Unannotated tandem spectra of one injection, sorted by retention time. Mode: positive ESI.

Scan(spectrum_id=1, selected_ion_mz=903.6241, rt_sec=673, data=[(903.6229, 999), (901.6367, 206), (901.1418, 623), (900.6446, 648), (900.1459, 648), (796.5425, 152), (795.5392, 161), (737.4989, 213), (679.4588, 450), (621.4153, 293), (563.3727, 203), (506.3334, 169), (505.3403, 206), (447.2903, 154), (389.2569, 224), (331.2255, 153), (302.7131, 150), (302.2053, 178), (291.2113, 163), (273.1852, 266), (244.1647, 252), (233.1761, 270), (215.1427, 312), (186.1230, 350), (175.1317, 549), (157.1231, 266), (117.0910, 197), (115.0747, 154)])

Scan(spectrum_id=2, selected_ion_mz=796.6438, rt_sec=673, data=[(796.6354, 419), (794.6596, 42), (794.5995, 40), (793.6311, 31), (793.5527, 37), (515.3908, 35), (494.3955, 32), (325.1981, 48), (311.2869, 102), (310.2775, 54), (283.2648, 45), (228.2017, 178), (227.1991, 999), (226.9482, 57), (184.0692, 37), (183.2066, 58), (177.1138, 43), (149.1354, 35)])

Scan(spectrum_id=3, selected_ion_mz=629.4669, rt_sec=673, data=[(629.4735, 469), (627.4919, 181), (627.4457, 167), (609.7488, 78), (373.2346, 187), (353.2327, 59), (347.2126, 89), (346.2059, 58), (345.1982, 160), (343.2160, 96), (327.2804, 60), (325.1949, 109), (324.2565, 69), (319.1844, 121), (317.1656, 85), (315.1562, 153), (307.2594, 123), (307.1811, 63), (303.2502, 57), (284.2609, 136), (283.2608, 999), (273.1422, 61), (261.1424, 72), (233.0750, 259), (225.1533, 57), (167.1085, 61), (136.1063, 73), (135.1193, 66)])

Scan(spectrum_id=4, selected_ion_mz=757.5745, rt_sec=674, data=[(757.5817, 999), (755.5920, 425), (755.5159, 184), (754.6202, 392), (753.6139, 651), (446.1994, 104), (445.2371, 108), (415.3109, 170), (399.2111, 106), (395.3661, 104), (333.1969, 98), (328.2210, 90), (324.2500, 137), (323.2560, 142), (259.1700, 103), (235.1311, 104), (233.0591, 94), (229.2129, 148), (228.2029, 174), (227.1982, 135), (218.9185, 98), (208.1026, 89), (184.0709, 275), (153.0956, 92), (149.1335, 90), (137.1289, 120), (125.0952, 96), (124.9979, 89)])

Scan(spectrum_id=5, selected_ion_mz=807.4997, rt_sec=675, data=[(495.3847, 56), (494.3871, 331), (493.3838, 999), (381.2594, 42), (338.1093, 63), (337.1026, 342), (323.2522, 47), (307.2606, 33), (284.2674, 48), (283.2623, 132)])

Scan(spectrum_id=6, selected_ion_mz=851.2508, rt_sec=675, data=[(849.7006, 295), (849.6534, 227), (849.6116, 148), (848.6526, 215), (847.6848, 266), (645.4429, 116), (445.1083, 131), (430.0836, 171), (429.0830, 308), (389.2555, 137), (373.0935, 264), (372.1029, 271), (371.0987, 826), (361.0177, 160), (359.0263, 681), (357.0657, 138), (356.0715, 438), (355.0682, 999), (331.6964, 122), (323.2550, 146), (309.2843, 129), (301.0581, 172), (300.0550, 236), (299.0568, 358), (297.0829, 125), (283.2635, 497), (223.0607, 288), (167.0620, 133)])

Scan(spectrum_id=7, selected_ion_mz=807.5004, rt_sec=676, data=[(805.6307, 36), (495.3899, 54), (494.3914, 258), (493.3844, 999), (381.2563, 47), (338.1084, 77), (337.1037, 278), (309.2752, 53), (283.2621, 90)])

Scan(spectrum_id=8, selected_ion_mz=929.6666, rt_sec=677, data=[(929.6699, 977), (927.7166, 311), (927.6535, 338), (926.6858, 325), (925.6237, 216), (853.5908, 171), (737.5081, 328), (680.4606, 221), (674.5101, 268), (621.4140, 250), (476.3283, 183), (447.2889, 354), (418.2848, 209), (368.2730, 228), (349.2604, 177), (331.7337, 192), (331.2242, 212), (291.2170, 195), (243.1568, 242), (233.1754, 622), (215.1409, 458), (206.1392, 231), (186.1190, 222), (175.1336, 999), (159.1362, 171), (157.1216, 796), (157.0989, 205), (117.0916, 673)])

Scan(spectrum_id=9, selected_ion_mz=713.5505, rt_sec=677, data=[(713.5523, 999), (711.6011, 219), (711.5595, 191), (711.4987, 155), (710.6049, 310), (709.5984, 214), (708.5861, 52), (429.2309, 66), (403.2416, 137), (367.3567, 61), (324.2608, 50), (323.2578, 94), (320.2437, 49), (291.1992, 64), (275.1646, 52), (235.1284, 55), (228.2037, 84), (227.1965, 113), (224.1636, 53), (183.1041, 49), (181.1019, 57), (177.1116, 51), (175.1354, 57), (159.1161, 78), (144.1093, 58), (123.1274, 50), (123.0769, 49), (115.0750, 61)])

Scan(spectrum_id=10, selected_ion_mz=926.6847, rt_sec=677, data=[(926.6839, 434), (924.6891, 195), (924.0262, 152), (923.6696, 245), (923.6143, 155), (923.0146, 488), (922.0113, 290), (737.4902, 235), (674.5050, 183), (621.4224, 220), (503.3179, 156), (447.2852, 241), (425.3126, 154), (407.2964, 240), (360.7466, 261), (349.2594, 266), (319.7498, 207), (302.2047, 272), (291.2167, 312), (273.1862, 162), (233.1744, 613), (215.1491, 172), (206.1374, 152), (186.1197, 250), (175.1324, 999), (159.1397, 152), (117.0933, 259), (115.0754, 169)])

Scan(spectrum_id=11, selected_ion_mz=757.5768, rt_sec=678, data=[(757.5786, 999), (755.6215, 171), (755.5889, 162), (755.5327, 98), (754.6172, 276), (754.5262, 70), (753.6290, 203), (471.3058, 55), (441.2722, 47), (412.3560, 52), (397.3761, 60), (391.3079, 51), (389.3369, 50), (373.2436, 56), (350.9831, 62), (348.6762, 47), (323.2527, 126), (283.2634, 60), (277.2706, 52), (234.1822, 46), (229.2082, 79), (228.2029, 191), (227.2028, 292), (184.0762, 83), (167.1057, 48), (163.1053, 47), (158.9623, 86), (137.0930, 47)])

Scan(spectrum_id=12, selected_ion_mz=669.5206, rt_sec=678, data=[(669.5205, 999), (667.5209, 274), (666.8772, 82), (666.5374, 172), (665.5662, 75), (599.4684, 82), (414.3576, 72), (411.2498, 82), (389.2537, 108), (387.2545, 258), (385.2318, 240), (385.2016, 199), (384.2251, 71), (383.2242, 172), (365.1370, 232), (359.2113, 137), (355.2771, 81), (325.1900, 92), (323.2585, 329), (283.2613, 89), (282.2701, 76), (232.1372, 76), (217.1215, 85), (216.9210, 71), (177.1089, 113), (151.1125, 160), (135.1140, 95), (109.0619, 110)])

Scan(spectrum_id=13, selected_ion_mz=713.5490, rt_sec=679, data=[(713.5519, 999), (711.5950, 191), (711.5352, 115), (711.4765, 52), (710.5974, 248), (709.5880, 106), (643.4906, 45), (505.3404, 49), (432.3375, 58), (429.2572, 76), (401.2219, 89), (397.2626, 44), (385.2364, 44), (379.3250, 46), (375.2391, 51), (369.2024, 49), (323.2572, 182), (303.9844, 48), (283.2587, 45), (277.2125, 55), (239.1480, 47), (227.1970, 45), (181.1198, 51), (151.0752, 46), (135.0663, 51), (108.0875, 73), (99.0859, 60), (95.0453, 49)])

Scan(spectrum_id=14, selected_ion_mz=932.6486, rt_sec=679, data=[(932.6426, 999), (931.1468, 412), (930.6548, 679), (930.1678, 572), (929.6624, 777), (929.1586, 578), (928.6519, 130), (867.6769, 128), (853.5824, 159), (796.5358, 139), (795.5344, 137), (738.5081, 150), (680.4776, 145), (679.4601, 231), (622.4208, 159), (621.4161, 255), (563.3744, 150), (505.3361, 263), (447.2904, 279), (445.2794, 157), (389.2672, 130), (360.2514, 148), (291.2200, 249), (273.1815, 244), (233.1801, 158), (215.1465, 420), (175.1311, 283), (117.0895, 203)])

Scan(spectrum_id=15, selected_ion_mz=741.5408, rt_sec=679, data=[(739.5946, 999), (739.5502, 525), (738.5890, 235), (738.5273, 312), (737.5879, 333), (737.5671, 280), (737.4868, 231), (677.4609, 236), (621.4142, 238), (562.5174, 285), (561.3497, 267), (398.2727, 365), (387.2513, 233), (363.2499, 300), (309.2760, 690), (291.2220, 241), (256.2351, 294), (243.1636, 228), (233.1685, 346), (227.8070, 223), (215.1454, 314), (214.1338, 250), (197.1138, 297), (175.1333, 696), (163.1451, 223), (157.1209, 478), (117.0927, 326), (115.0784, 351)])

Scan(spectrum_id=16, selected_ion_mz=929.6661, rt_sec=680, data=[(929.6682, 999), (928.1622, 240), (927.6953, 185), (927.1852, 311), (926.6981, 241), (795.5417, 157), (679.4616, 151), (621.4182, 185), (563.3766, 167), (505.3398, 209), (447.2945, 218), (389.2598, 181), (387.2309, 143), (349.2602, 166), (331.2195, 139), (328.7508, 139), (302.2024, 229), (273.1846, 206), (244.1648, 322), (233.1738, 430), (215.1451, 365), (186.1221, 455), (175.1303, 583), (159.1371, 142), (157.1222, 271), (117.0899, 528), (115.0748, 141), (99.0774, 139)])

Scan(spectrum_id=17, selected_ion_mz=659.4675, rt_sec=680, data=[(659.4608, 999), (657.5519, 197), (657.5076, 107), (657.4560, 69), (656.4957, 67), (589.4265, 50), (581.4577, 52), (453.3862, 55), (404.2495, 88), (403.2418, 112), (401.2231, 60), (387.2318, 54), (383.2935, 52), (377.2241, 72), (373.2390, 80), (346.2461, 71), (345.2401, 380), (345.2072, 111), (343.2262, 77), (319.1883, 52), (312.3015, 161), (311.2972, 397), (310.2833, 243), (309.2769, 769), (227.2039, 68), (189.1620, 81), (165.2027, 54), (152.0742, 50)])

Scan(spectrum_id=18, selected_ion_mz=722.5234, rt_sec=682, data=[(720.6283, 492), (719.5018, 58), (679.4622, 79), (622.4216, 66), (621.4198, 69), (563.3871, 68), (505.3345, 87), (483.3535, 59), (467.7991, 48), (447.2882, 108), (438.2784, 50), (409.2670, 53), (390.2496, 53), (389.2525, 61), (307.2630, 49), (291.2192, 83), (284.2641, 191), (283.2608, 999), (273.1866, 133), (233.1734, 227), (195.1474, 52), (186.1261, 48), (175.1317, 207), (157.1232, 76), (133.0841, 69), (117.0901, 127), (115.0747, 103), (87.0480, 60)])

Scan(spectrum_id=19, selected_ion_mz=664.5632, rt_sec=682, data=[(664.5545, 487), (662.5363, 86), (662.4943, 60), (661.4763, 65), (465.3344, 41), (383.2224, 83), (377.2138, 39), (365.1307, 80), (362.2296, 33), (333.8918, 39), (325.1955, 66), (311.3004, 43), (273.1819, 35), (263.1610, 55), (231.1295, 46), (228.2030, 136), (227.1997, 999), (226.9489, 43), (215.1935, 40), (209.1229, 40), (202.1682, 36), (161.1315, 39), (150.0623, 40), (135.1176, 54), (133.1009, 48), (109.1028, 38), (95.0905, 41), (91.0557, 35)])

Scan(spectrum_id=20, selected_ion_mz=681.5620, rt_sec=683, data=[(681.5619, 999), (679.5408, 79), (678.5344, 12), (401.2311, 57), (399.2111, 21), (371.2590, 8), (366.1402, 16), (365.1362, 110), (361.2394, 54), (343.2297, 12), (338.1051, 19), (337.1050, 46), (297.1659, 26), (285.2672, 16), (284.2629, 37), (283.2569, 19), (279.1576, 12), (267.1564, 12), (249.1441, 9), (223.1302, 11), (209.1180, 15), (205.1176, 10), (199.1474, 13), (191.1411, 8), (184.0734, 8), (183.1044, 15), (151.1124, 14), (149.0956, 9)])

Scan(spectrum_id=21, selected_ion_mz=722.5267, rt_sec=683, data=[(720.6371, 367), (720.5527, 53), (719.5716, 85), (719.5256, 55), (679.4667, 49), (622.4150, 50), (621.4116, 52), (563.3749, 50), (546.5206, 45), (521.4064, 71), (505.3329, 66), (447.2867, 89), (409.2598, 54), (389.2497, 114), (380.2428, 45), (325.2145, 43), (307.2570, 43), (302.2054, 64), (284.2633, 141), (283.2622, 999), (273.1906, 44), (251.1844, 50), (233.1712, 117), (215.1433, 50), (186.1215, 58), (175.1325, 112), (159.1355, 46), (117.0874, 102)])

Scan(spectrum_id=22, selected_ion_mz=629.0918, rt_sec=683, data=[(629.0925, 760), (627.4832, 165), (627.4518, 223), (626.5054, 161), (625.4960, 203), (622.4213, 85), (621.4132, 185), (563.3821, 170), (554.3661, 91), (506.3385, 110), (505.3362, 168), (503.3093, 85), (467.3099, 203), (448.2966, 120), (447.2890, 303), (429.2789, 95), (409.7615, 98), (389.2485, 213), (371.2402, 143), (307.2617, 139), (291.2140, 137), (283.2606, 999), (273.1837, 122), (255.1584, 89), (233.1732, 97), (175.1330, 120), (117.0889, 80), (99.0822, 94)])

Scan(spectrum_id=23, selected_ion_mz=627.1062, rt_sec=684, data=[(625.4950, 999), (624.4739, 170), (621.4180, 482), (563.3767, 317), (561.3608, 162), (506.3370, 249), (505.3338, 734), (503.3129, 154), (467.8037, 144), (448.2968, 258), (447.2917, 869), (445.2757, 306), (438.2828, 132), (409.2589, 159), (400.2567, 148), (389.2495, 599), (380.2452, 137), (331.2112, 186), (323.2560, 190), (313.2004, 222), (307.2623, 280), (291.2159, 246), (233.1730, 679), (215.1421, 177), (186.1243, 301), (175.1339, 520), (157.1017, 151), (117.0904, 444)])

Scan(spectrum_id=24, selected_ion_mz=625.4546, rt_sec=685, data=[(623.5102, 214), (623.4570, 190), (622.4250, 284), (621.4186, 502), (564.3842, 271), (563.3725, 870), (561.3527, 255), (545.3607, 277), (506.3380, 248), (505.3329, 415), (503.3148, 192), (496.3355, 287), (447.2911, 869), (389.2487, 716), (371.7461, 190), (369.2377, 240), (331.2035, 424), (329.1913, 274), (291.2148, 232), (244.1671, 217), (234.1776, 195), (233.1742, 920), (197.1171, 194), (186.1244, 345), (175.1319, 999), (157.1219, 510), (117.0919, 325), (115.0778, 311)])

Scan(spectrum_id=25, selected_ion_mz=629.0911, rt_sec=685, data=[(629.0903, 702), (627.4870, 201), (626.4960, 249), (625.4965, 135), (621.4114, 190), (563.3785, 167), (525.3524, 102), (505.3340, 351), (467.3039, 149), (448.3033, 111), (447.2924, 371), (445.2740, 84), (438.2812, 166), (409.2619, 111), (389.2492, 283), (387.2319, 87), (371.2384, 129), (331.2041, 82), (323.2557, 84), (309.2777, 84), (307.2653, 173), (291.2168, 112), (283.2619, 999), (233.1734, 167), (186.1249, 96), (175.1326, 97), (117.0919, 156), (99.0795, 99)])

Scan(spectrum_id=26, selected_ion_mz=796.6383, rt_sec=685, data=[(796.6292, 999), (794.5667, 69), (793.9579, 50), (793.6516, 91), (793.5526, 94), (726.1589, 61), (679.3945, 48), (487.3460, 54), (445.3004, 76), (359.2737, 48), (313.3063, 46), (311.2971, 49), (310.2818, 119), (309.2758, 234), (284.2940, 49), (283.2638, 100), (251.1604, 47), (228.2091, 89), (227.2003, 544), (221.1341, 46), (210.1301, 63), (205.1229, 43), (193.1201, 48), (157.1234, 55), (147.0806, 44), (133.0854, 91), (123.1224, 47), (117.0965, 99)])

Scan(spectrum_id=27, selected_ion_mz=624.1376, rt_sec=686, data=[(622.4216, 261), (621.5364, 326), (621.4174, 768), (563.3770, 448), (505.3387, 937), (467.8076, 206), (448.2966, 217), (447.2923, 869), (409.2626, 181), (389.2525, 518), (387.2393, 234), (369.2414, 330), (332.2070, 192), (331.2138, 404), (291.2155, 411), (233.1768, 742), (228.2020, 423), (227.2011, 999), (215.1454, 302), (186.1252, 270), (183.1040, 187), (175.1305, 455), (157.1214, 299), (157.0979, 181), (137.1034, 271), (117.0898, 483), (115.0784, 180), (87.0423, 199)])

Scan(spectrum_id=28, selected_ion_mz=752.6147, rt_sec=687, data=[(752.6102, 687), (750.5930, 58), (750.5530, 47), (749.6113, 73), (469.3230, 31), (321.2361, 39), (312.2922, 33), (311.2867, 107), (310.2795, 45), (260.1357, 33), (228.2036, 215), (227.1992, 999), (227.1612, 48), (133.0900, 30), (109.0996, 35), (100.1154, 39)])

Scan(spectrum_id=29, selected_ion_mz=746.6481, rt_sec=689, data=[(746.6498, 90), (744.8423, 114), (744.5773, 56), (744.5043, 73), (743.5532, 62), (678.5927, 31), (505.3301, 43), (438.2892, 30), (397.3814, 35), (380.2481, 39), (353.2328, 31), (311.2949, 121), (310.2808, 312), (309.2777, 999)])

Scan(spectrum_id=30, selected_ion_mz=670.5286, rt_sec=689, data=[(670.5284, 999), (668.5536, 181), (668.4924, 175), (667.5699, 161), (667.4910, 236), (666.5835, 114), (628.7625, 72), (600.4695, 101), (599.4594, 151), (563.3627, 74), (390.2287, 84), (388.2842, 66), (388.2564, 75), (387.2511, 251), (387.2141, 70), (385.2292, 117), (383.2125, 191), (369.2234, 72), (359.2220, 76), (343.2242, 117), (325.1980, 65), (323.2572, 192), (309.2824, 144), (301.1796, 69), (195.1328, 67), (163.1120, 68), (151.1097, 98), (120.0929, 82)])

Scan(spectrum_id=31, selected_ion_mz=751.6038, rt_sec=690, data=[(751.6054, 999), (749.8423, 28), (749.5482, 80), (748.5676, 72), (748.1180, 20), (747.6293, 35), (726.4987, 28), (725.8130, 29), (679.4650, 27), (599.4608, 22), (568.4913, 20), (471.2985, 22), (465.3935, 24), (453.2887, 32), (412.2855, 21), (398.3953, 21), (312.2962, 68), (311.2918, 188), (310.2847, 81), (309.2771, 89), (228.2067, 25), (227.2383, 36), (227.1984, 281), (184.0693, 26), (167.1060, 41), (153.1281, 33), (133.0901, 53), (109.1023, 20)])

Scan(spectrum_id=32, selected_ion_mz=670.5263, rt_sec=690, data=[(670.5276, 999), (668.5634, 90), (668.4881, 60), (667.5681, 137), (667.4872, 84), (603.4281, 54), (600.4687, 113), (599.4434, 67), (411.3056, 50), (389.2273, 217), (387.2495, 219), (387.2084, 111), (385.2327, 129), (385.1889, 54), (383.2139, 84), (365.1378, 51), (344.2272, 66), (343.2216, 61), (333.1684, 53), (327.2018, 53), (324.2098, 58), (323.2549, 69), (307.2601, 121), (279.1922, 112), (261.1068, 57), (227.1997, 108), (179.0929, 72), (111.0814, 56)])

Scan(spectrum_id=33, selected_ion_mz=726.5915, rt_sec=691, data=[(726.5898, 999), (724.5857, 51), (724.5154, 31), (723.5679, 59), (679.4615, 29), (611.4141, 31), (583.3901, 36), (543.4316, 31), (496.3384, 46), (471.2950, 31), (467.8116, 31), (447.3148, 29), (447.2826, 68), (441.2916, 31), (438.8009, 42), (438.2906, 39), (417.2290, 43), (409.2641, 56), (398.3828, 29), (397.2723, 35), (389.2487, 48), (359.2177, 43), (284.2665, 107), (283.2610, 61), (262.2489, 32), (261.1439, 74), (117.0878, 31), (115.0798, 31)])

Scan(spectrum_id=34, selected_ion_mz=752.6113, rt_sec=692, data=[(752.6048, 999), (750.5637, 124), (749.5655, 180), (748.5598, 58), (577.4652, 60), (497.3603, 72), (471.2911, 55), (469.2909, 111), (467.2758, 98), (465.3529, 70), (453.2851, 59), (352.2095, 65), (351.2213, 56), (313.3000, 127), (312.2944, 198), (311.2893, 75), (309.2811, 69), (295.2487, 59), (293.2133, 83), (287.1954, 62), (262.2544, 64), (228.1995, 177), (227.2003, 536), (209.1512, 65), (184.0690, 102), (183.2137, 115), (169.0992, 64), (148.0450, 57)])

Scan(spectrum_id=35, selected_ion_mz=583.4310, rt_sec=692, data=[(583.4296, 177), (581.4724, 999), (549.4601, 59), (523.4169, 81), (517.3716, 46), (461.4285, 39), (443.3423, 31), (327.2037, 51), (323.2540, 57), (317.2488, 79), (303.1928, 55), (301.1776, 174), (299.2034, 34), (299.1581, 217), (290.2463, 31), (287.2294, 32), (273.1499, 33), (271.1342, 59), (266.2646, 35), (264.2676, 38), (230.1978, 32), (195.1390, 38), (155.1434, 39), (151.1150, 37), (145.1011, 36), (123.0802, 42), (105.0718, 34), (68.8948, 33)])

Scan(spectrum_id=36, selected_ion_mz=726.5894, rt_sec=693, data=[(726.5931, 999), (724.6217, 65), (724.5668, 72), (724.5273, 64), (724.4735, 49), (723.5733, 164), (679.4769, 56), (571.4525, 49), (563.3676, 65), (517.3400, 59), (505.3406, 54), (496.8327, 76), (496.3251, 61), (447.2951, 106), (438.2769, 46), (417.2316, 49), (413.2526, 49), (389.2405, 58), (380.7535, 79), (380.2395, 53), (367.2586, 53), (297.1763, 62), (283.2560, 61), (267.1561, 59), (262.2510, 64), (246.1585, 46), (151.1130, 73), (145.1038, 66)])

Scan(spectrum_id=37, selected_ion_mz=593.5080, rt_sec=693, data=[(593.5154, 999), (591.4989, 234), (590.6568, 51), (590.4415, 61), (524.4859, 47), (433.0005, 43), (388.8506, 50), (381.3114, 58), (311.1904, 192), (291.1146, 43), (285.2700, 59), (284.2617, 90), (281.2630, 45), (277.2321, 69), (277.1815, 60), (271.7094, 52), (261.2292, 46), (244.1742, 55), (207.1302, 52), (207.0951, 49), (183.0960, 45), (181.1386, 49), (175.1546, 60), (147.1146, 54), (135.1135, 79), (135.0816, 63), (122.1052, 48), (107.0816, 43)])

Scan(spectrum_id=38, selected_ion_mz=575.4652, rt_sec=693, data=[(575.4577, 225), (573.4263, 60), (531.4147, 52), (386.3047, 52), (378.3242, 45), (366.1503, 70), (321.2302, 66), (319.2283, 56), (311.2922, 44), (291.1920, 88), (290.1741, 62), (289.1798, 198), (261.1460, 101), (255.2273, 61), (233.0730, 108), (228.2005, 115), (227.1985, 999), (183.0970, 83), (179.1097, 70), (165.0889, 88), (157.0997, 58), (153.0899, 52), (149.0631, 46), (145.1024, 43), (131.1118, 52), (125.0584, 44), (105.0782, 51), (93.0671, 58)])

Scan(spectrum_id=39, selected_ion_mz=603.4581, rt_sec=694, data=[(603.4543, 181), (601.4669, 194), (439.3817, 45), (365.1333, 40), (320.1915, 114), (319.1866, 999), (317.1721, 47), (297.2749, 44), (291.1664, 36), (283.2553, 31), (151.1096, 52)])

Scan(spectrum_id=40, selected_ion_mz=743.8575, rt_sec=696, data=[(741.5632, 182), (740.5616, 99), (738.5046, 114), (737.4976, 171), (679.4598, 109), (563.3788, 122), (561.3608, 98), (525.3509, 146), (505.3360, 198), (467.3117, 108), (447.2953, 218), (438.2889, 159), (410.2674, 121), (389.2479, 115), (310.2790, 212), (309.2772, 999), (302.2039, 98), (291.2136, 220), (273.1811, 130), (244.1652, 178), (233.1731, 360), (215.1554, 111), (186.1213, 197), (175.1318, 322), (157.1231, 192), (117.0902, 367), (115.0740, 124), (101.0967, 130)])

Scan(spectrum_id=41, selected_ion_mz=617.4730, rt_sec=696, data=[(617.4729, 97), (615.5749, 36), (615.4644, 52), (614.4741, 38), (447.2841, 31), (412.3976, 45), (363.2789, 34), (331.2292, 38), (319.1880, 293), (311.2984, 92), (310.2811, 79), (309.2799, 119), (307.1869, 120), (303.1916, 65), (260.1664, 36), (228.2084, 40), (227.2008, 999), (207.1370, 60), (205.1232, 32), (149.1330, 31), (147.1116, 55)])

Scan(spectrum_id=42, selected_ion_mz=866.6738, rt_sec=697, data=[(866.6734, 999), (864.7123, 321), (864.6500, 215), (863.6733, 211), (719.4735, 85), (631.4029, 90), (615.9135, 90), (597.4282, 91), (531.4069, 85), (467.4663, 110), (431.3080, 114), (426.3792, 85), (415.3543, 82), (408.3694, 109), (371.2358, 93), (319.1594, 86), (297.2804, 103), (291.2115, 89), (284.2621, 130), (283.2597, 108), (226.9644, 81), (216.9172, 91), (215.1382, 83), (176.1370, 103), (167.1480, 100), (157.1212, 103), (105.0701, 108), (81.0347, 86)])

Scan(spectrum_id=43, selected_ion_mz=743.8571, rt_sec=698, data=[(741.5546, 175), (738.5179, 85), (737.5007, 157), (680.4547, 67), (679.4515, 132), (621.4152, 184), (563.3723, 277), (505.3307, 191), (503.3170, 85), (496.3362, 96), (467.3043, 133), (447.2936, 267), (438.2848, 95), (409.2688, 80), (397.3848, 86), (390.2571, 76), (389.2507, 158), (331.2283, 70), (310.2777, 100), (309.2771, 999), (273.1954, 64), (244.1630, 120), (233.1747, 259), (186.1219, 118), (175.1319, 236), (159.1388, 74), (157.1204, 221), (117.0907, 204)])

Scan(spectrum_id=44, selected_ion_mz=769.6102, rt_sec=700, data=[(769.6141, 999), (767.5859, 547), (766.5948, 360), (765.6027, 189), (745.1848, 140), (637.0734, 84), (613.5459, 84), (605.4709, 81), (513.3489, 78), (487.3070, 92), (486.2897, 90), (485.2870, 187), (483.2599, 87), (446.2861, 85), (429.3111, 128), (382.3122, 80), (333.8160, 77), (291.2005, 81), (284.2719, 147), (283.2599, 278), (235.1649, 94), (233.1727, 91), (197.1115, 85), (186.1258, 91), (184.0703, 100), (163.1523, 81), (154.0746, 90), (133.0842, 128)])

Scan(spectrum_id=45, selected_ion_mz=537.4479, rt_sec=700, data=[(537.4429, 999), (535.4428, 123), (453.2853, 75), (449.0830, 41), (371.3969, 46), (320.1487, 42), (284.2914, 42), (282.2829, 58), (281.2973, 62), (281.2693, 49), (262.2524, 232), (250.2484, 65), (229.2090, 84), (205.1661, 77), (170.1612, 53), (137.0942, 55), (119.0830, 53), (104.0075, 70)])

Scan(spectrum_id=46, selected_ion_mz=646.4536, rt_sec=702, data=[(644.5042, 525), (643.4926, 999), (619.4062, 350), (608.7477, 258), (583.3831, 247), (563.3730, 634), (524.3368, 272), (505.3419, 305), (503.3063, 297), (389.2525, 970), (387.2362, 297), (361.2322, 303), (349.2648, 350), (337.1040, 268), (331.2030, 243), (291.2219, 494), (283.2587, 336), (254.2139, 315), (233.1739, 393), (224.1615, 280), (201.1211, 311), (197.1192, 280), (195.1530, 280), (175.1332, 367), (157.1237, 369), (141.1280, 301), (137.0640, 278), (115.0749, 453)])

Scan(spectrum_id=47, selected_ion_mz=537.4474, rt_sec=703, data=[(537.4437, 999), (535.4556, 57), (535.4215, 55), (534.2764, 47), (492.5504, 45), (379.0255, 52), (324.0395, 40), (312.2919, 53), (285.0048, 33), (282.2772, 37), (281.2650, 36), (280.2653, 85), (263.2515, 184), (262.2527, 398), (246.0078, 37), (227.1295, 34), (222.0446, 36), (219.1360, 44), (207.2058, 31), (205.1974, 33), (161.1313, 40), (149.1266, 47), (140.1152, 40), (122.0946, 40), (108.0781, 60), (106.0347, 54), (96.0796, 61)])

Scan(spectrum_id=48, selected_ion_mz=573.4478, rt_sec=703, data=[(573.4537, 130), (571.4548, 52), (571.4249, 44), (378.3080, 40), (365.1439, 103), (337.1087, 92), (319.2179, 46), (291.1867, 105), (287.1941, 34), (284.1285, 32), (267.2210, 32), (262.1504, 93), (261.1457, 332), (259.1659, 39), (259.1292, 33), (233.1222, 40), (228.2048, 37), (227.1998, 999), (133.1020, 36), (124.0881, 31), (111.1186, 33)])

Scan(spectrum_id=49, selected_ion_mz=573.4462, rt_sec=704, data=[(573.4434, 147), (571.4233, 82), (485.4159, 48), (445.3539, 38), (443.3487, 57), (365.1301, 74), (338.1046, 38), (317.2032, 36), (309.2109, 34), (292.1981, 63), (291.1937, 88), (289.1804, 55), (287.1569, 46), (285.1732, 39), (262.1475, 52), (261.1447, 351), (259.1341, 56), (251.2356, 57), (233.1091, 36), (228.1998, 65), (227.1983, 999), (213.2423, 34), (195.0967, 34), (168.9992, 46), (124.0859, 35), (113.0957, 38), (105.0656, 39), (83.0834, 45)])

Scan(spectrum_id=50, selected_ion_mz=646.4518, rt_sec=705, data=[(646.4474, 307), (644.5025, 412), (643.4898, 551), (621.4185, 393), (619.4088, 382), (563.3713, 603), (505.3366, 731), (503.3101, 468), (448.2995, 208), (447.2967, 999), (445.2810, 389), (438.7993, 286), (438.2796, 242), (409.2625, 338), (389.2464, 672), (380.2421, 251), (361.2304, 359), (331.2130, 315), (302.2050, 242), (291.2150, 362), (283.2592, 249), (233.1702, 823), (233.0740, 256), (215.1460, 222), (176.1328, 232), (175.1348, 204), (117.0893, 249), (115.0751, 498)])

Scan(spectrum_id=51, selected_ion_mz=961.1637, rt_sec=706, data=[(961.1646, 947), (959.6573, 759), (959.1925, 585), (958.7670, 226), (958.6905, 793), (958.1921, 999), (957.6769, 173), (957.1804, 151), (911.6226, 155), (853.5820, 229), (737.4958, 263), (679.4544, 146), (661.4395, 152), (621.4216, 190), (563.3791, 246), (447.2946, 179), (398.2762, 248), (389.2511, 162), (291.2161, 179), (273.1803, 289), (233.1746, 431), (215.1446, 162), (206.1379, 157), (197.1120, 166), (176.1354, 202), (175.1298, 353), (157.1215, 477), (117.0944, 363)])

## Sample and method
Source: Homo sapiens
Mass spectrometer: maXis
Study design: Swab samples from pediatric cystic fibrosis patients were profiled by LC-MS/MS for metabolomics.
Method: maXis LC-MS/MS
Clinical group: pediatric cystic fibrosis
Study: Pediatric CF samples
MassIVE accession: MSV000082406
